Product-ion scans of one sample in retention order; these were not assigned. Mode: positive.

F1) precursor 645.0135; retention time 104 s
strong (>30%): 422.0161 425.0823 471.9330 478.0056 491.7667 505.8307 645.0085
medium (5-30%): 85.0292 183.1463 228.1001 337.1011 392.9744 445.1183 488.2670 523.1982 530.0109 603.0905 638.5950

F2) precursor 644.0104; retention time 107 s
strong (>30%): 644.0106
medium (5-30%): 126.0553 140.0672 210.0331 265.9525 316.9086 331.1112 344.0884 377.0539 380.2319 396.8346 403.1888 471.0900 530.3517 574.2679 592.5150 603.0260 640.9861

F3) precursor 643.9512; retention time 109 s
strong (>30%): 275.1533 284.0863 287.0923 374.7418 399.0257 403.7541 408.1385 463.5664 487.9851 504.1002 516.0662 555.0458 567.2703 577.0256 621.9734 634.8250 638.6418 640.9999

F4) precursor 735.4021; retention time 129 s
strong (>30%): 371.1909 735.4012
medium (5-30%): 141.1024 169.0963 169.1321 197.1267 199.1094 266.1548 266.1815 274.1383 294.1818 365.2196 366.2187 372.1921 462.2679
weak (<5%): 267.1576 372.1044 665.3680

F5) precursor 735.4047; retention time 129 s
strong (>30%): 371.1923 735.4034
medium (5-30%): 169.0964 266.1525 274.1407 337.2248 365.2217 372.1950
weak (<5%): 141.1026 171.1126 204.0886 256.1303 267.1610 280.1061 376.0551 588.9156 664.3634 721.2670

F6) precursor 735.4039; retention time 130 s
strong (>30%): 371.1913 735.4052
medium (5-30%): 169.0999 169.1331 266.1485 274.1351 365.2180 372.1909 664.3631 664.3989
weak (<5%): 141.1047 142.1055 172.1169 294.1779 338.2066 373.1970 492.8323 558.5037

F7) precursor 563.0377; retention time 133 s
strong (>30%): 293.0137
medium (5-30%): 245.0949 294.0148 295.0131 336.0469 393.1333 559.6932
weak (<5%): 80.9463 99.0458 205.0616 290.0046 292.9418 342.7112 371.1836 461.6559 509.5614 514.7554 559.1261

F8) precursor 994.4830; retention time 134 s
strong (>30%): 274.1410 371.1928 664.3599 994.4873
medium (5-30%): 126.0549 127.0406 204.0831 294.1818 372.1955 428.1626 589.3163 596.3090 624.3035 665.3580 679.0691 721.3574 772.9831 792.9655

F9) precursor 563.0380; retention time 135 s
strong (>30%): 293.0120
medium (5-30%): 294.0122 295.0156
weak (<5%): 269.1357 292.0741 292.9667 293.9673 301.0331 311.0252 313.0202 338.1415 346.2205 356.0707 363.0135 371.2004 392.2121 427.7360 431.1688

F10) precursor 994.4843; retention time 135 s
strong (>30%): 294.1849 371.1923 664.3702 994.4858
medium (5-30%): 212.1378 260.0847 271.0295 274.1430 331.1274 332.1238 372.1893 457.2140 521.1205 608.3477 624.2993 630.2747 704.1433 818.4380

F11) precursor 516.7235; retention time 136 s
strong (>30%): 516.7183
medium (5-30%): 89.1086 132.0554 182.0317 187.1109 215.1475 223.0362 268.0952 323.1563 380.1764 388.0640 390.0158 408.6826 423.9939 430.6901 468.1806 488.2172 499.2335

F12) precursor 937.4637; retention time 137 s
strong (>30%): 314.1716 607.3420 937.4623
medium (5-30%): 142.0912 195.1097 204.0822 217.1194 266.1797 294.1694 295.1875 525.2276 536.0975 608.3468 624.2992 625.3199 684.6761 782.3091 867.1188

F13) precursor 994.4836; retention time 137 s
strong (>30%): 314.1711 371.1957 994.4797
medium (5-30%): 185.8765 195.1125 197.1294 199.1027 204.0866 212.1400 217.1146 266.1896 270.1124 294.1796 607.3400 608.3517 630.2768 664.3707 681.3296

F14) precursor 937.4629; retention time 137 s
strong (>30%): 314.1711 937.4623
medium (5-30%): 185.0560 186.0796 195.1076 204.0881 213.1421 217.1184 218.1221 260.0816 294.1807 315.1747 400.1793 607.3486 608.3386 624.3047
weak (<5%): 534.4716 606.2808

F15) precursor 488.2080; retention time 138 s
strong (>30%): 488.2133
medium (5-30%): 119.0522 119.0761 132.1019 178.0326 181.0921 223.0312 245.2023 248.9000 364.0545 373.0774 384.6928 421.7027 423.9846 430.7041 449.2131 482.0096 486.1963

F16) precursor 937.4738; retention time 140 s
strong (>30%): 314.1696 607.3529 937.4601
medium (5-30%): 186.0752 195.1175 217.1196 294.1871 295.1919 315.1950 382.0067 496.2909 509.4469 609.3526 613.7444 624.3040 643.7148 731.6891 749.8016

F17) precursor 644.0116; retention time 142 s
strong (>30%): 644.0174
medium (5-30%): 168.0392 215.1368 229.1173 279.1194 288.9023 302.0451 308.0598 316.1979 425.2934 429.7377 443.3843 489.4681 554.1766 568.2272 594.2262 622.0249 642.3546

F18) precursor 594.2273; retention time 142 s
strong (>30%): 521.1962 594.2222
medium (5-30%): 126.0484 130.0780 169.8765 215.0260 242.0993 247.1216 248.1332 257.0956 372.9897 374.1530 419.6728 449.6647 452.6985 461.8376 521.7050 522.1977

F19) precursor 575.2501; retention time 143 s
strong (>30%): 75.0457 126.0563 342.1667 502.2162 502.7259
medium (5-30%): 130.0634 159.0844 193.0601 204.0851 213.1264 245.1147 266.1420 301.1275 431.1995 459.2008 493.2192 503.2263 518.7143

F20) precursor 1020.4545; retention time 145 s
strong (>30%): 213.1218 671.3209 1020.4466
medium (5-30%): 97.0685 204.0905 256.1266 270.1474 273.1387 301.1227 368.1727 371.1880 459.9133 504.1903 516.1975 617.5090 654.1884 771.3213 874.3899

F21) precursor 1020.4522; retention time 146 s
strong (>30%): 213.1236 1020.4495
medium (5-30%): 155.0830 186.0748 270.1438 273.1443 301.1327 350.1172 371.1890 441.1963 504.2096 556.2500 654.2842 671.3152 672.3121 874.3008 874.3962 875.3987

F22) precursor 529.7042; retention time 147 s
strong (>30%): 456.6754 457.1781 529.7048
medium (5-30%): 142.1125 332.1362 348.1257 356.9243 362.8411 404.1353 408.1391 416.2342 445.4934 451.0166 457.6766 491.1336 506.1381 519.7143 527.1393

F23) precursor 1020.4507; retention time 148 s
strong (>30%): 213.1225 371.1925 1020.4516
medium (5-30%): 155.0873 169.0780 204.0890 266.0957 270.1477 273.1314 284.0977 301.1306 441.1890 556.2536 568.2738 642.4702 671.3213 672.3338 874.3881

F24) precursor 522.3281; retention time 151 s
strong (>30%): 312.1893 522.3257
medium (5-30%): 87.1016 138.0643 169.1353 183.1516 211.1447 215.1367 216.1505 264.9185 302.7434 313.1795 409.2466 444.4261 449.2088 452.0217
weak (<5%): 371.3144 415.8540

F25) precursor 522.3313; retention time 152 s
strong (>30%): 312.1904 522.3250
medium (5-30%): 98.0584 126.0553 139.0348 183.1507 195.1158 211.1418 215.1411 299.1302 308.1979 313.1905 328.1115 378.2578 409.2434 427.1979 458.6584 478.7291

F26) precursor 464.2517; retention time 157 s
strong (>30%): 464.2571
medium (5-30%): 85.0863 175.0776 197.1272 205.1687 237.0305 278.0800 282.0422 284.9773 302.9109 317.0180 338.0806 352.8502 353.0906 387.0673 407.8304 413.9060 450.7627

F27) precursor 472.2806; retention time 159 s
strong (>30%): 472.2780
medium (5-30%): 137.0579 206.1167 236.1234 294.2204 306.2224 307.2123 324.2241 328.0989 455.2397 470.2433
weak (<5%): 142.9992 147.0281 173.0083 240.8891 366.6975 458.2237 469.2305

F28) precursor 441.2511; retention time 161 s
strong (>30%): 147.0429 204.1016 206.1166 294.2164 439.2379
medium (5-30%): 86.0991 148.0483 205.1015 207.1203 215.1384 256.2773 276.1670 277.1909 292.2037 295.2279 403.9860 423.2233 438.2376

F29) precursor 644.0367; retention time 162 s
strong (>30%): 85.0296 86.0999 162.0536 221.0370 225.9918 250.0817 280.1555 290.0017 329.1451 391.0956 393.6872 398.6963 427.1318 442.4224 476.9709 507.2984 512.4411 594.1686

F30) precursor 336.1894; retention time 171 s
strong (>30%): 105.0735 120.0792 233.1639 261.1136 261.1532
medium (5-30%): 121.0815 150.0633 161.1021 192.0621 209.9300 223.1148 283.1080 291.1005 295.0717 300.0921 300.1362 309.0393 328.1420

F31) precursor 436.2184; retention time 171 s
strong (>30%): 147.0409 204.1052 275.1762 292.2085 434.2468
medium (5-30%): 146.0372 146.0587 201.0748 218.1182 255.0621 258.1704 274.1977 322.9268 325.1718 348.2205 371.0872 391.2023 422.2185

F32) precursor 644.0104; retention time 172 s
strong (>30%): 644.0144
medium (5-30%): 86.0971 187.1104 219.1349 310.9859 349.0073 410.2522 413.0488 431.1010 466.5136 483.6560 496.9784 497.8807 542.1344 575.6432 590.1492 598.7486 640.9972

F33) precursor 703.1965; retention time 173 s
strong (>30%): 162.0569 190.0489 644.0118 703.1915
medium (5-30%): 86.1000 163.0622 208.0594 270.0677 309.2023 314.1800 316.0781 334.0920 352.1013 444.0302 451.4975 559.2586 646.3871 697.6522

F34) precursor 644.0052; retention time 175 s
strong (>30%): 644.0111
medium (5-30%): 149.0916 169.1257 185.1264 189.1245 203.1144 284.1061 314.9542 366.9683 390.0505 390.9968 467.2069 509.4220 518.0560 574.7095 587.2742 602.0271 612.2356

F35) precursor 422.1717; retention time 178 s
strong (>30%): 180.1020 301.1518
medium (5-30%): 103.0436 179.1031 228.0699 232.9343 233.0651 241.1375 267.1266 299.1390 303.7577 316.3937 323.7760 356.4348 374.9722 387.8618 408.1960 420.2230

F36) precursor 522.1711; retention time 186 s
strong (>30%): 145.0257 177.0551
medium (5-30%): 125.0654 149.0576 168.0712 176.9968 178.0509 180.0986 197.0120 208.0694 306.7033 307.1194 345.1044 346.1097 375.0858 399.1716 399.7172 519.7262

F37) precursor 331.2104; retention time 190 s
strong (>30%): 149.0607 331.2101
medium (5-30%): 85.0226 113.0964 138.0876 150.0678 158.9984 182.0887 198.1034 233.0737 263.0858 269.1261 288.2533 291.1255 298.2179 310.0405 315.1938 329.2012

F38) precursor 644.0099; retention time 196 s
strong (>30%): 644.0094
medium (5-30%): 156.0757 159.0893 204.0878 270.1965 335.2275 346.1042 380.4090 395.2101 486.1772 494.5445 519.1625 521.1066 554.7494 561.2216 602.8825 610.3130 628.2552

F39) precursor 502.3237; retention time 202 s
strong (>30%): 502.3171
medium (5-30%): 129.1076 145.1015 177.0623 187.1083 245.1320 250.1678 270.1488 284.1646 292.3561 304.1660 354.0493 394.3614 400.7332 414.7620 419.3182 474.7039 482.2726

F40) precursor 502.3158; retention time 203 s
strong (>30%): 502.3185
medium (5-30%): 98.0587 130.0908 149.0964 201.1243 338.9958 342.0966 358.2336 395.1761 417.6768 417.7813 420.2786 429.4434 435.3174 455.1062 455.1751 456.1244 500.2967

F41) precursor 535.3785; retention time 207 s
strong (>30%): 517.3641 535.3762
medium (5-30%): 130.0856 152.9800 161.0968 202.1059 235.1429 236.1544 250.1677 342.1407 353.2479 397.2061 424.0821 438.7126 494.1173 518.3777 529.2662 532.6491

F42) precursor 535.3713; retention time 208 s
strong (>30%): 535.3765
medium (5-30%): 119.0831 129.1046 160.0469 208.9608 266.0432 316.1289 317.2217 331.2061 371.1540 379.2238 384.8726 394.8151 396.0333 473.2336 480.1827 517.3679 518.3639

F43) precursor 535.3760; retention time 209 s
strong (>30%): 535.3732
medium (5-30%): 84.0804 85.0673 116.0708 131.9739 140.0677 176.1953 207.0436 207.0669 235.0115 244.1353 329.9539 427.7446 428.8534 496.6996 517.3557 517.3777 518.3674

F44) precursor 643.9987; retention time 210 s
strong (>30%): 125.0991 162.0734 177.0974 186.1314 227.0850 269.1949 300.0264 343.1974 365.0271 383.9438 427.0669 437.9227 512.1052 527.8168 532.3080 597.6127 641.2722 641.3478

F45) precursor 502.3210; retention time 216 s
strong (>30%): 502.3170
medium (5-30%): 161.0452 162.0571 181.0793 194.9454 268.1331 310.1461 332.0368 335.1673 401.9241 447.2061 458.2795 467.1776 483.2596 484.3120 485.2639 488.2335 500.6519

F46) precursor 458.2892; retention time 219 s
strong (>30%): 458.2862
medium (5-30%): 120.0129 130.0531 165.0722 192.1044 206.1184 267.7502 280.1849 286.1265 359.1024 378.2619 399.0536 405.0022 405.2964 411.8185 428.9100 440.2791 449.8133

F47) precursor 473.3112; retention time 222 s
strong (>30%): 155.0831 157.0999 215.1450 222.1389 278.3225 323.1139 338.2122 368.2711 385.1310 454.2935 473.3115
medium (5-30%): 137.0036 233.1963 284.1814 312.2058 371.1263 424.5073 449.0281

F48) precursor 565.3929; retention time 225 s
strong (>30%): 565.3943
medium (5-30%): 144.9967 157.0482 175.1187 207.0612 228.1402 296.2416 319.2383 344.9171 354.2483 367.9344 482.0952 495.0815 540.2516 545.2031 562.2265 562.3250 563.6516

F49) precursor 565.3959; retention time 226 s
strong (>30%): 565.3959
medium (5-30%): 158.0798 177.0565 195.0969 198.0114 312.9602 353.2530 359.0544 393.2124 411.2160 425.2957 446.2343 457.4258 527.2117 535.6337 551.5326 563.3540 563.6378

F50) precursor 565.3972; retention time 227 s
strong (>30%): 565.3963
medium (5-30%): 126.0624 177.0457 179.0700 184.1171 227.1781 239.0337 323.0550 393.2081 411.2186 420.8767 429.2218 458.4979 527.1871 556.6323 561.9796 562.3373 563.3641

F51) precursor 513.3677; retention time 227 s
strong (>30%): 462.2719 513.3723
medium (5-30%): 96.1204 147.0427 183.1127 187.1143 209.1326 211.1506 213.1564 236.0144 255.1895 281.9648 399.2314 413.2749 432.2893 480.2778 492.7285 510.2383

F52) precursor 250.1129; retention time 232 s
strong (>30%): 134.0452 182.0506 250.1100
medium (5-30%): 115.9577 131.0011 149.9941 175.0151 177.0158 183.0508 194.0468 204.0192 217.1026 220.0214 225.8959 227.0309 233.1166 238.0786 238.1233

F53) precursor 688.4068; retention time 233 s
strong (>30%): 688.4032
medium (5-30%): 130.0942 208.9571 237.8744 246.1198 321.1375 505.4447 512.2654 512.3692 513.3801 522.5631 554.3955 571.1937 582.2166 587.0684 610.1701 671.2527 683.0154

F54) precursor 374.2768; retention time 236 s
strong (>30%): 355.2628
medium (5-30%): 147.1174 159.1183 213.1631 337.2504 356.2678 374.2758
weak (<5%): 93.0695 119.0845 133.1014 145.1012 161.1321 171.1168 185.1332 241.1933 245.1529 247.1714 357.2701

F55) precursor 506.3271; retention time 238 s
strong (>30%): 506.3271
medium (5-30%): 121.0619 129.1120 145.1016 157.0999 481.2450
weak (<5%): 107.0799 121.0326 231.0669 255.2269 277.0867 299.1680 300.0338 310.0370 383.4655 429.2298 457.7315 500.6857

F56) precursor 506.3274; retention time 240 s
strong (>30%): 506.3268
medium (5-30%): 121.0656 167.1047 215.1470 311.1952 389.0862 450.2150 481.2252 488.3167
weak (<5%): 128.0663 148.1108 195.1201 335.2300 356.2397 392.9260 408.3112 463.2377 475.1985

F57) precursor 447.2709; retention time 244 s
strong (>30%): 447.2711
medium (5-30%): 120.0869 122.0662 133.1063 177.0193 223.9906 253.2004 286.0996 291.2100 298.9533 320.1284 321.0140 328.1484 336.6633 412.1337 425.4984 428.6533 443.0228

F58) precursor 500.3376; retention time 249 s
strong (>30%): 500.3382
medium (5-30%): 201.1640 210.1373 211.1422 399.3202 482.3315
weak (<5%): 135.1059 165.0679 173.0944 183.1210 242.2024 297.2275 311.1921 323.0323 365.0975 381.3152 454.5384 498.2405

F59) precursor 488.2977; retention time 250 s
strong (>30%): 488.2950
medium (5-30%): 119.0872 124.0056 159.0322 275.0477 289.1088 317.9914 412.2281 413.2670 431.1085 438.3041 447.2378 465.2452 465.2842 483.2629 485.2927 486.1850 486.3310

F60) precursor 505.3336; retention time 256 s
strong (>30%): 505.3318
medium (5-30%): 121.0436 311.2038 353.2238 354.1743 389.2668 410.8619 426.2549 427.7349 445.1355 445.2162 451.1040 458.0221 458.8182 459.1663 481.2491 502.3062 503.3238

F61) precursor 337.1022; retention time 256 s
strong (>30%): 337.1054
medium (5-30%): 181.1055 225.0487 225.1320 227.1434 247.0802 317.2221 318.2228 335.2390
weak (<5%): 122.0593 187.0475 209.1366 210.1381 243.0474 284.1003 328.1596 334.7830 335.1914

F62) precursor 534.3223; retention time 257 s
strong (>30%): 534.3210
medium (5-30%): 184.1149 239.1747 255.1653 255.2036 303.9834 348.7579 358.1045 381.3094 399.3260 400.2189 417.3369 420.9981 449.2928 479.2808 481.2426 497.2906 525.1694

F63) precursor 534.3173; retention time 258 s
strong (>30%): 534.3205
medium (5-30%): 158.1249 213.1134 226.0892 230.1303 235.1768 251.0347 281.7089 337.1019 351.1310 386.0811 459.8098 477.0302 477.1927 479.2848 480.2855 494.5273 516.3053

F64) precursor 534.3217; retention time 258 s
strong (>30%): 534.3223
medium (5-30%): 175.0804 183.1184 195.1158 197.1271 266.2097 275.1788 292.9003 316.1749 399.3206 422.5150 437.2550 438.3816 444.1766 479.2753 480.2904 514.2906 531.2442

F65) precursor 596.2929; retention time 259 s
strong (>30%): 596.2900
medium (5-30%): 144.0479 273.1194 383.2876 406.9920 452.0262 477.1939 491.1898 498.9946 521.7973 525.6192 542.2631 551.6660 555.3979 560.2683 561.2779 578.2885 594.2718

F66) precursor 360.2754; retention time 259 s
strong (>30%): 358.2560 360.2747
medium (5-30%): 85.0294 95.0513 105.0355 121.0270 121.0988 161.1338 179.1466 196.1404 197.1519 215.1702 217.0687 275.0416 287.3484 298.0780 300.2037 307.0150

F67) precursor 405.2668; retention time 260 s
strong (>30%): 333.2163 369.2402 370.2465
medium (5-30%): 101.0580 135.0812 147.0816 171.0825 173.0956 197.9873 229.1624 235.1738 253.1615 351.2378 371.0879 385.2365 387.2544 388.2538 402.8283

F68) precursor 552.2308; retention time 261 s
strong (>30%): 395.2255 413.2360 511.2045 529.2140 530.2180
medium (5-30%): 185.1292 349.0668 396.2332 413.1989 414.2301 415.2320 431.2489 432.2485 449.2480 493.1927 512.2046 531.2039 532.2112

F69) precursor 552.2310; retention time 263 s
strong (>30%): 413.2343 529.2139
medium (5-30%): 267.0935 395.2233 396.2360 414.2389 431.2459 432.2507 449.2514 493.1894 494.1978 497.3323 511.2039 512.2141 513.1978 530.2239 531.2081 533.3763

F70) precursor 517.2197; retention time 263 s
strong (>30%): 142.9376 339.2720 517.2211
medium (5-30%): 137.0601 160.9512 178.9931 230.0276 233.9121 242.9919 397.2426 418.3560 419.2608 457.0483 469.4692 485.3271 498.3134 515.2938 515.3405

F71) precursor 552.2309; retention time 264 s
strong (>30%): 413.2346 529.2162
medium (5-30%): 175.1498 395.2306 396.2505 414.2439 431.2512 493.1967 511.2003 512.2156 530.2235 531.2113 531.2315 532.3775 550.3810 552.2352
weak (<5%): 135.1180 136.9241

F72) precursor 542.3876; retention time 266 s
strong (>30%): 444.4209 542.3893
medium (5-30%): 445.4255 462.4325
weak (<5%): 76.0772 121.1006 135.1174 149.1331 161.1316 177.1620 189.1661 369.3542 373.2669 422.8987 446.4311 463.4286 493.5384 517.2267

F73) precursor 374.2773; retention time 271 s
strong (>30%): 355.2632 356.2668
medium (5-30%): 145.1003 159.1173 185.1319 199.1476 213.1637 245.1543 247.1690 261.1846 337.2540 357.2713 374.2776
weak (<5%): 119.0860 147.1180 227.1413 227.1780 239.1807

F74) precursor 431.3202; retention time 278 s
strong (>30%): 222.9439 413.3061 414.3094
medium (5-30%): 173.1317 199.1721 201.1635 202.9430 227.1812 240.0428 250.9462 253.1997 303.2048 308.2599 309.0284 329.0810 359.2646 391.0856 417.1485

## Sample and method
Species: Homo sapiens
Instrument: impact
Study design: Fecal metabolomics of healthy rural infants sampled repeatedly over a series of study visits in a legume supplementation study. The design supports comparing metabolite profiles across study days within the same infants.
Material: feces
Clinical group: healthy
Method: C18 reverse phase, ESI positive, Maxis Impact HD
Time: day 0
Extract: ethanol-water (9:1)
Project: Malawi Legume Study
Keywords: Stool, metabolomics
